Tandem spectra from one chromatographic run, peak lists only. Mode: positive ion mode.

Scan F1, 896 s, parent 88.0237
m/z 76.923, 56 | 78.000, 90 | 86.007, 999 | 86.053, 45.

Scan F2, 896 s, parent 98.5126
m/z 86.007, 46 | 87.005, 681 | 90.948, 45 | 95.013, 61 | 96.010, 999.

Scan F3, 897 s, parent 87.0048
m/z 77.999, 29 | 79.020, 9 | 82.938, 7 | 82.998, 7 | 84.960, 86 | 87.005, 999.

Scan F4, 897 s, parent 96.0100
m/z 86.007, 439 | 87.004, 999 | 88.953, 81 | 90.948, 294 | 96.010, 912.

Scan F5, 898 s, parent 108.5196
m/z 77.999, 61 | 86.007, 110 | 87.005, 999 | 90.947, 71 | 95.012, 71 | 96.010, 791 | 99.948, 81 | 105.016, 88.

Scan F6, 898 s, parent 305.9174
m/z 100.932, 47 | 114.040, 74 | 136.956, 56 | 147.827, 46 | 162.880, 44 | 180.890, 104 | 198.899, 158 | 215.915, 49 | 225.895, 76 | 226.897, 201 | 236.876, 46 | 238.892, 63 | 246.859, 49 | 252.893, 41 | 253.880, 112 | 254.888, 106 | 258.883, 60 | 264.869, 205 | 265.879, 49 | 276.901, 48 | 280.881, 62 | 281.887, 92 | 282.884, 999 | 283.891, 90 | 289.901, 48.

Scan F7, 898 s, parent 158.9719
m/z 74.950, 41 | 84.959, 41 | 96.973, 80 | 97.969, 571 | 102.950, 41 | 108.961, 64 | 111.967, 123 | 113.963, 999 | 113.984, 84 | 114.969, 84 | 115.979, 309 | 118.946, 94 | 125.006, 62 | 126.969, 53 | 128.952, 70 | 129.980, 126 | 131.975, 923 | 132.971, 56 | 135.947, 71 | 136.954, 189 | 139.964, 95 | 140.959, 48 | 141.959, 477 | 149.986, 99 | 152.000, 48 | 153.958, 161 | 154.966, 83 | 155.977, 70 | 156.977, 83.

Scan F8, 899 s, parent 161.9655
m/z 74.952, 55 | 84.960, 120 | 90.949, 166 | 97.968, 687 | 113.964, 999 | 115.979, 312 | 116.975, 118 | 118.944, 128 | 131.975, 896 | 133.991, 57 | 136.951, 74 | 140.957, 49 | 141.962, 202 | 142.964, 60 | 149.986, 85 | 154.081, 43 | 154.967, 79 | 159.971, 620.

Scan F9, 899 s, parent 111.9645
m/z 87.005, 999 | 90.948, 156 | 96.010, 788 | 97.010, 75 | 99.014, 86 | 99.948, 77 | 105.015, 74 | 106.015, 57 | 108.959, 46.

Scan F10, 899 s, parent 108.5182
m/z 78.000, 57 | 86.007, 122 | 87.005, 999 | 90.948, 113 | 95.013, 82 | 96.010, 898 | 99.948, 79 | 105.015, 81.

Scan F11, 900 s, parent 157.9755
m/z 90.948, 266 | 97.969, 605 | 98.974, 75 | 100.941, 70 | 108.959, 114 | 111.985, 189 | 113.965, 979 | 115.944, 41 | 115.980, 202 | 118.943, 114 | 129.958, 43 | 129.983, 101 | 131.975, 999 | 132.958, 358 | 133.963, 68 | 135.945, 61 | 136.957, 119 | 140.972, 49 | 141.962, 201 | 145.972, 43 | 146.965, 43 | 149.987, 80 | 150.969, 675 | 151.968, 41 | 153.961, 101 | 154.966, 72.

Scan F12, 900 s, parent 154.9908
m/z 84.960, 136 | 85.945, 76 | 90.948, 239 | 95.973, 61 | 99.952, 70 | 100.942, 112 | 102.970, 67 | 103.960, 82 | 108.079, 82 | 108.957, 176 | 111.946, 103 | 111.988, 115 | 112.989, 76 | 113.951, 127 | 113.967, 260 | 113.986, 82 | 125.986, 124 | 126.092, 85 | 127.870, 130 | 129.981, 73 | 129.997, 76 | 130.992, 76 | 131.978, 148 | 132.959, 436 | 134.968, 76 | 139.948, 109 | 140.954, 100 | 144.985, 70 | 145.999, 70 | 148.030, 76 | 148.975, 127 | 149.962, 97 | 149.986, 73 | 150.970, 999 | 151.957, 82 | 151.971, 70.

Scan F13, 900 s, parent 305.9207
m/z 83.086, 57 | 84.963, 64 | 113.965, 47 | 117.948, 52 | 118.946, 45 | 127.865, 71 | 134.973, 77 | 138.972, 52 | 164.893, 72 | 177.869, 77 | 179.881, 94 | 180.887, 157 | 187.859, 52 | 195.968, 81 | 197.891, 103 | 198.897, 69 | 211.889, 49 | 213.886, 98 | 213.915, 69 | 214.896, 96 | 215.905, 59 | 226.823, 57 | 226.892, 128 | 236.883, 47 | 238.899, 49 | 246.861, 209 | 253.884, 268 | 254.843, 45 | 254.891, 118 | 258.907, 76 | 260.940, 69 | 264.871, 263 | 274.808, 52 | 280.888, 211 | 281.880, 249 | 282.885, 999.

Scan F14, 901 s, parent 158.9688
m/z 74.953, 83 | 90.948, 134 | 94.065, 66 | 95.974, 78 | 96.958, 44 | 97.969, 814 | 105.933, 49 | 106.990, 64 | 108.960, 76 | 111.968, 72 | 113.965, 999 | 114.977, 49 | 115.982, 426 | 116.974, 121 | 118.946, 108 | 125.007, 59 | 126.968, 53 | 128.951, 199 | 129.979, 45 | 131.975, 547 | 133.960, 102 | 135.945, 89 | 136.957, 204 | 139.964, 193 | 140.961, 89 | 141.958, 897 | 142.954, 49 | 146.961, 151 | 149.986, 125 | 150.969, 85 | 151.968, 81 | 153.956, 168 | 154.964, 55 | 156.983, 49 | 157.126, 61 | 158.972, 112.

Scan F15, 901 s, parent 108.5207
m/z 78.000, 41 | 86.007, 63 | 87.005, 999 | 90.948, 145 | 95.012, 72 | 96.010, 978 | 99.948, 111 | 105.015, 92.

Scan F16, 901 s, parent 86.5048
m/z 74.937, 355 | 78.001, 509 | 80.943, 175 | 82.997, 145 | 84.960, 999.

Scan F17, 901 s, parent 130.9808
m/z 86.096, 269 | 88.002, 63 | 88.954, 89 | 90.056, 49 | 90.903, 75 | 90.947, 999 | 94.012, 63 | 95.008, 89 | 97.010, 63 | 98.007, 63 | 100.942, 225 | 103.957, 44 | 106.014, 65 | 106.968, 45 | 107.014, 63 | 108.960, 206 | 110.017, 79 | 111.969, 192 | 113.964, 772 | 115.971, 75 | 116.972, 95 | 118.002, 61 | 118.968, 237 | 121.967, 91 | 122.023, 69 | 128.950, 111.

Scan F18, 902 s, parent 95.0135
m/z 74.938, 200 | 85.010, 250 | 86.005, 999 | 87.006, 899 | 87.072, 291 | 88.009, 266 | 92.948, 175 | 93.000, 358 | 95.014, 682.

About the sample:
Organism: Mus musculus
Mass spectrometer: maXis
Preparation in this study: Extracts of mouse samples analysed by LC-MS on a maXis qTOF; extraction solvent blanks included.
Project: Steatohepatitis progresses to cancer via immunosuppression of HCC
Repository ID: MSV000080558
